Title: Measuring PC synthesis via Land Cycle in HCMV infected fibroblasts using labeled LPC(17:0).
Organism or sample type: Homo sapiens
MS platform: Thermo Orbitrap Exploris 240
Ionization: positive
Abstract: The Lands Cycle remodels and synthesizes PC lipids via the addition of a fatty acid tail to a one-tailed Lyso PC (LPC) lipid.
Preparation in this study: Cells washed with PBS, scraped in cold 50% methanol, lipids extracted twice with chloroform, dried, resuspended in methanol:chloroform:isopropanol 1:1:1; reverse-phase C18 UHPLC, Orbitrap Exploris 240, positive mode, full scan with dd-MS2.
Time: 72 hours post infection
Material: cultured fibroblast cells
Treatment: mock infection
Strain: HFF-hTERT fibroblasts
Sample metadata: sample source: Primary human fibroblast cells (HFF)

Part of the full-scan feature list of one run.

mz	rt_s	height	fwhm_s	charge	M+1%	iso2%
733.5506	153	7.0e4	23	-	-	-
499.2174	154	8.2e4	40	1	25	-
340.8637	154	6.1e4	43	-	-	-
483.3792	155	5.3e4	33	-	-	-
291.2319	155	1.4e5	35	-	-	-
311.1531	155	8.0e4	38	-	-	-
350.8925	156	8.3e4	101	-	-	-
272.8762	159	7.8e4	28	-	-	-
309.2424	159	6.2e4	33	-	-	-
390.1702	160	7.7e4	36	1	30	-
278.8931	161	7.0e4	74	-	-	-
468.3684	165	1.7e5	52	-	-	-
506.1437	165	6.8e4	11	-	-	-
332.3312	166	2.3e5	46	1	28	-
469.3722	167	5.9e4	48	-	-	-
343.1541	167	6.1e4	5	-	-	-
386.1613	169	1.4e5	35	-	-	-
790.5891	169	8.2e4	27	-	-	-
365.1360	169	6.8e4	27	-	-	-
254.2478	169	6.8e4	21	-	-	-
315.1956	174	7.2e4	32	-	-	-
251.2005	174	5.4e4	12	-	-	-
235.2056	175	6.9e4	40	-	-	-
444.2746	175	5.9e4	16	-	-	-
237.1849	176	1.3e5	32	-	-	-
367.1669	183	5.6e4	32	-	-	-
345.1849	184	2.5e5	42	-	-	-
508.3610	186	7.0e4	53	-	-	-
346.1883	186	6.7e4	35	-	-	-
259.1540	187	3.2e5	28	-	-	-
462.3427	187	2.8e5	3	1	26	-
448.3270	187	8.5e4	6	-	-	-
708.4896	187	7.9e4	28	1	44	-
486.3790	187	6.4e4	37	1	36	-
752.5157	187	6.2e4	25	1	53	-
378.2488	187	5.9e4	22	-	-	-
251.1431	187	5.2e4	28	-	-	-
664.4632	190	9.8e4	32	1	46	-
384.2076	193	1.8e5	29	-	-	-
400.2542	194	5.7e4	22	-	-	-
301.1410	195	6.7e4	27	1	20	-
620.4369	196	1.0e5	26	-	-	-
399.2508	196	2.8e5	28	-	-	-
200.2009	196	1.0e5	45	-	-	-
576.4107	196	8.3e4	30	-	-	-
468.3085	203	1.2e5	48	-	-	-
532.3844	203	7.5e4	32	1	31	-
421.2222	203	6.5e4	27	-	-	-
488.3582	204	6.1e4	17	-	-	-
604.3329	208	1.1e5	38	1	38	-
343.2116	208	6.0e4	24	-	-	-
316.2402	209	5.7e4	21	-	-	-
356.2328	210	8.5e4	49	1	26	-
484.3633	210	5.1e4	26	1	39	-
443.2040	218	5.4e4	40	-	-	-
320.2560	224	3.1e5	35	-	-	-
299.2774	224	1.7e5	38	-	-	-
288.9219	230	1.8e5	156	-	-	-
264.2403	234	6.3e4	37	-	-	-
500.2771	234	5.7e4	54	-	-	-
269.1384	238	7.2e4	22	-	-	-
452.2772	238	6.1e4	44	-	-	-
334.2508	239	1.5e5	51	-	-	-
528.2720	239	5.3e4	21	-	-	-
427.2204	240	8.9e4	21	-	-	-
213.0758	240	8.2e4	23	-	-	-
321.2593	242	8.2e4	32	-	-	-
494.3241	243	3.9e5	47	-	-	-
699.3586	243	1.6e5	25	-	-	-
245.2264	243	1.0e5	37	1	25	-
302.3054	243	7.8e4	32	-	-	-
361.2222	244	4.0e5	23	-	-	-
263.2369	244	3.2e5	37	-	-	-
399.3947	244	2.6e5	14	1	22	-
259.1540	244	1.2e5	25	1	21	-
405.2385	244	1.2e5	21	1	17	-
217.0343	244	1.0e5	23	-	-	-
716.3854	244	7.8e4	13	-	-	-
496.3996	244	6.6e4	18	-	-	-
495.3275	245	1.3e5	25	-	-	-
491.3739	245	6.0e4	13	-	-	-
441.1886	245	8.5e4	21	-	-	-
721.3406	247	9.5e4	17	-	-	-
482.3240	248	8.7e4	15	-	-	-
539.2825	248	7.5e4	18	-	-	-
700.3623	248	7.3e4	26	-	-	-
568.3399	248	7.0e4	23	-	-	-
490.3374	249	2.8e5	6	1	28	-
544.3397	249	2.1e5	24	1	29	-
273.0970	249	2.1e5	22	1	14	-
437.1146	249	1.4e5	23	1	26	-
522.3190	249	1.4e5	23	1	52	-
462.3062	249	1.3e5	6	1	28	-
517.3004	249	9.2e4	21	-	-	-
362.2255	249	9.1e4	23	-	-	-
372.3473	249	8.6e4	22	-	-	-
436.1214	249	8.4e4	22	-	-	-
385.3789	249	5.8e4	6	-	-	-
607.3798	249	5.6e4	23	-	-	-
536.3905	251	7.9e4	9	-	-	-
